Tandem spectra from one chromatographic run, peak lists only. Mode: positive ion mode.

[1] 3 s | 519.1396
91.0574 226; 149.0448 193; 167.0555 403; 239.0950 61; 257.8917 31; 281.0505 116; 283.0311 53; 287.1463 29; 299.0611 1000; 344.9777 245; 359.0290 118; 415.0371 117

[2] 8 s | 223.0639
89.0598 193; 93.0704 20; 105.0701 83; 108.0984 23; 120.9850 20; 121.0287 80; 133.0861 36; 139.0390 74; 149.0236 492; 177.0549 138; 187.1482 21; 195.1229 36; 207.0318 109; 209.0120 33; 219.1244 19; 223.0641 1000

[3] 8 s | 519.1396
91.0575 180; 124.1578 29; 138.9392 31; 149.0450 205; 167.0556 385; 225.0432 39; 239.0955 67; 281.0506 128; 283.0308 70; 299.0614 1000; 344.9768 209; 359.0293 143; 415.0385 147

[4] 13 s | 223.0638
87.8761 20; 89.0598 194; 91.0576 74; 105.0699 82; 107.0857 18; 109.1012 26; 121.0285 46; 133.0859 41; 139.0392 47; 149.0234 482; 177.0547 117; 195.1221 36; 207.0320 100; 208.9946 20; 209.0128 87; 223.0638 1000

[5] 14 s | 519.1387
91.0575 247; 149.0450 138; 156.1226 37; 164.1649 38; 167.0556 500; 225.0428 82; 239.0940 56; 281.0504 152; 283.0307 140; 299.0609 1000; 344.9772 227; 359.0304 134; 415.0345 87

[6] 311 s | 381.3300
75.0963 17; 129.0476 144; 131.0272 28; 145.0430 171; 222.1949 22; 363.3169 76; 365.6654 21; 367.7109 23; 379.1200 19; 381.3299 1000

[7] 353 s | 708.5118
327.0777 71; 383.1412 235; 439.2037 491; 495.2661 1000; 551.3287 509; 607.3915 541; 663.4545 486

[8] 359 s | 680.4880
89.0599 39; 133.0860 34; 151.0809 33; 184.9533 36; 327.0814 56; 383.1433 292; 439.2036 580; 495.2663 1000; 551.3288 485; 590.5854 36; 607.3938 542; 663.4542 348; 669.6686 36

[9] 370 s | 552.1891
85.0090 24; 89.0596 58; 91.0574 371; 133.0862 24; 223.0643 254; 225.0433 174; 236.7505 26; 239.0949 115; 268.9779 51; 283.0316 38; 285.0093 348; 299.0620 386; 330.9607 46; 344.9751 53; 355.0703 487; 359.0291 188; 371.1005 138; 372.9897 148; 386.9692 166; 388.9491 149; 402.9640 445; 404.9333 55; 404.9804 1000; 447.3410 33; 505.1592 28; 528.1091 32; 537.0113 26

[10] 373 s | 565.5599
281.2949 276; 282.2788 1000; 299.3050 224; 309.3259 283; 310.3099 991; 327.3371 225; 496.8332 86

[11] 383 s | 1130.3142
91.0575 1000; 149.0447 313; 167.0555 729; 221.0844 303; 225.0434 576; 226.0439 129; 227.0212 96; 239.0954 791; 240.0955 226; 241.0921 122; 281.0511 109; 285.0084 349; 299.0616 901; 300.0609 311; 301.0586 198; 344.9766 112; 355.0695 678; 356.0699 272; 357.0684 298; 359.0281 701; 360.0293 249; 361.0268 167; 373.0793 99; 415.0381 136; 429.0900 318; 430.0902 121; 431.0877 161; 447.3471 62

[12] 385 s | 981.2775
91.0575 580; 92.0569 63; 149.0450 235; 167.0553 652; 167.8997 61; 221.0842 79; 222.0867 72; 225.0434 373; 239.0950 562; 240.0953 70; 243.2782 55; 268.9762 61; 280.1015 68; 281.0505 116; 283.0338 65; 285.0087 143; 286.0106 68; 299.0610 1000; 300.0622 371; 344.9771 132; 345.9803 106; 355.0699 422; 356.0714 110; 359.0280 468; 360.0295 237; 429.0902 247; 430.0926 77

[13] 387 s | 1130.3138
91.0574 1000; 149.0448 298; 167.0555 628; 221.0840 267; 225.0434 483; 226.0435 168; 239.0950 896; 240.0959 219; 241.0924 117; 281.0517 111; 285.0092 378; 286.0102 121; 295.1039 105; 299.0612 990; 300.0615 416; 301.0576 247; 344.9774 64; 355.0705 788; 356.0709 335; 357.0690 263; 359.0280 612; 360.0280 289; 361.0268 200; 373.0788 147; 415.0365 105; 429.0882 406; 430.0881 149; 431.0870 206

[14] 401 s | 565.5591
117.0917 22; 281.2950 228; 282.2787 1000; 299.3056 233; 309.3255 324; 310.3102 990; 327.3370 194; 496.8351 21

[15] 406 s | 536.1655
91.0574 136; 149.0450 141; 167.0556 300; 221.0846 26; 223.0639 42; 225.0432 46; 239.0950 90; 281.0504 108; 283.0299 62; 299.0612 1000; 344.9767 166; 359.0288 93; 415.0368 139; 503.1078 52

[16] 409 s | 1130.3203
91.0574 949; 149.0451 304; 167.0555 645; 168.0561 107; 221.0846 286; 225.0433 610; 226.0438 163; 227.0220 51; 239.0951 832; 240.0963 197; 241.0922 133; 281.0525 105; 285.0091 353; 286.0087 54; 287.0065 97; 299.0613 1000; 300.0619 354; 301.0584 237; 344.9781 62; 355.0706 695; 356.0719 233; 357.0677 215; 359.0287 590; 360.0281 217; 361.0285 204; 429.0898 234; 430.0915 146; 431.0880 197

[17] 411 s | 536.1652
91.0574 94; 149.0449 179; 167.0555 268; 221.0846 28; 223.0639 40; 225.0431 47; 239.0950 80; 281.0504 113; 283.0300 60; 299.0612 1000; 344.9767 167; 359.0287 90; 415.0367 135; 503.1077 56

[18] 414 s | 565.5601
200.7980 21; 281.2947 323; 282.2788 990; 299.3055 201; 309.3258 296; 310.3098 1000; 327.3371 221; 496.8326 84

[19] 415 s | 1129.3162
91.0575 933; 149.0450 224; 167.0556 681; 168.0565 91; 221.0844 258; 225.0430 521; 226.0438 119; 227.0222 121; 239.0953 924; 240.0959 202; 281.0502 111; 283.0304 82; 285.0097 298; 286.0106 43; 295.1032 37; 299.0613 1000; 300.0613 360; 344.9781 141; 345.9766 41; 355.0710 678; 356.0708 317; 359.0291 623; 360.0307 230; 415.0381 102; 416.0364 76; 418.9961 121; 429.0885 304; 430.0915 150

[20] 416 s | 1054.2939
91.0574 569; 93.0368 29; 114.0731 27; 149.0451 145; 167.0555 444; 181.1222 26; 221.0844 139; 225.0432 435; 227.0232 42; 239.0950 690; 268.9781 30; 281.0511 122; 285.0099 322; 295.1037 36; 299.0613 1000; 303.0194 40; 342.9985 36; 344.9763 154; 355.0699 797; 359.0284 387; 373.0804 101; 402.3859 27; 415.0376 139; 418.9955 107; 429.0881 185; 447.3457 45; 503.1130 32; 847.9188 30

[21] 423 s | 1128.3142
91.0574 690; 149.0449 181; 167.0555 534; 221.0846 217; 225.0432 468; 227.0222 67; 239.0735 32; 239.0950 916; 268.9780 41; 281.0513 102; 283.0307 32; 285.0096 308; 295.1035 67; 299.0611 1000; 299.0948 38; 303.0213 62; 313.1126 39; 341.0194 83; 342.9977 87; 344.9762 162; 355.0703 751; 359.0287 714; 373.0810 97; 415.0385 109; 418.9963 145; 429.0883 415; 447.3456 30; 503.1100 31

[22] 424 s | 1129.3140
91.0574 989; 149.0449 291; 167.0555 751; 168.0556 151; 221.0849 231; 225.0431 568; 226.0437 138; 227.0229 133; 239.0950 994; 240.0950 240; 268.9794 57; 281.0509 102; 283.0296 96; 285.0096 449; 286.0100 126; 299.0612 1000; 300.0616 390; 341.0185 56; 344.9751 178; 355.0703 808; 356.0704 385; 359.0292 703; 360.0291 262; 373.0808 108; 415.0376 134; 418.9954 115; 429.0900 328; 430.0905 184

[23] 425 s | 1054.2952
91.0574 607; 98.9889 26; 149.0449 112; 167.0558 517; 221.0847 156; 225.0432 446; 227.0238 62; 239.0951 692; 268.9771 87; 281.0512 111; 283.0307 52; 285.0093 245; 295.1015 33; 299.0613 1000; 341.0152 30; 342.9975 59; 344.9768 166; 355.0701 869; 358.9579 29; 359.0299 515; 369.1219 37; 373.0822 43; 415.0364 150; 429.0864 182; 447.3460 46; 503.1028 44; 907.1826 29

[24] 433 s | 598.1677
91.0575 757; 93.0542 46; 114.0736 36; 149.0452 121; 167.0560 199; 221.0842 61; 223.0837 37; 239.0950 440; 240.0959 107; 241.0924 248; 268.9771 60; 270.9746 39; 285.0088 372; 286.0098 177; 287.0062 348; 299.0604 303; 300.0615 136; 301.0592 353; 303.0178 46; 311.3134 39; 355.0704 595; 356.0708 380; 357.0682 1000; 373.0822 53; 375.0788 136; 417.0362 43; 419.9894 37; 420.9917 118

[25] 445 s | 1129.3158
91.0575 747; 149.0452 262; 167.0556 524; 168.0560 82; 221.0850 220; 225.0433 503; 226.0442 106; 227.0219 85; 239.0952 969; 240.0960 179; 281.0508 113; 283.0297 83; 285.0090 347; 286.0104 40; 295.1024 122; 299.0611 1000; 300.0615 296; 344.9779 120; 355.0704 801; 356.0713 356; 359.0293 615; 360.0296 243; 373.0809 95; 415.0375 119; 418.9961 109; 429.0887 327; 430.0903 233; 447.3471 42

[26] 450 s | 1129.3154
91.0575 891; 92.0568 41; 149.0451 241; 167.0555 603; 221.0842 217; 225.0431 712; 226.0438 129; 227.0225 139; 239.0950 893; 240.0956 205; 281.0513 121; 283.0297 46; 285.0091 387; 286.0096 104; 295.1035 54; 299.0611 1000; 300.0620 451; 344.9774 155; 345.9758 49; 355.0699 790; 356.0713 387; 359.0284 776; 360.0295 303; 415.0360 93; 418.9960 93; 419.9965 42; 429.0889 428; 430.0895 235

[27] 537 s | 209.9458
86.9560 58; 87.0442 226; 98.9559 50; 107.9261 43; 116.9662 621; 139.9823 65; 144.9610 1000; 151.0391 197; 167.9769 176; 168.0772 70; 186.9656 246; 192.1021 543

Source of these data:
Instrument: Q-Exactive
Study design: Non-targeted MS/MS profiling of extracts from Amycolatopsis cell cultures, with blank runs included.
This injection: run type: blank; method: Q-Exactive LC-MS/MS
Data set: Amycolatopsis Extracts
Keywords: Amycolatopsis, LC-MS/MS, extracts
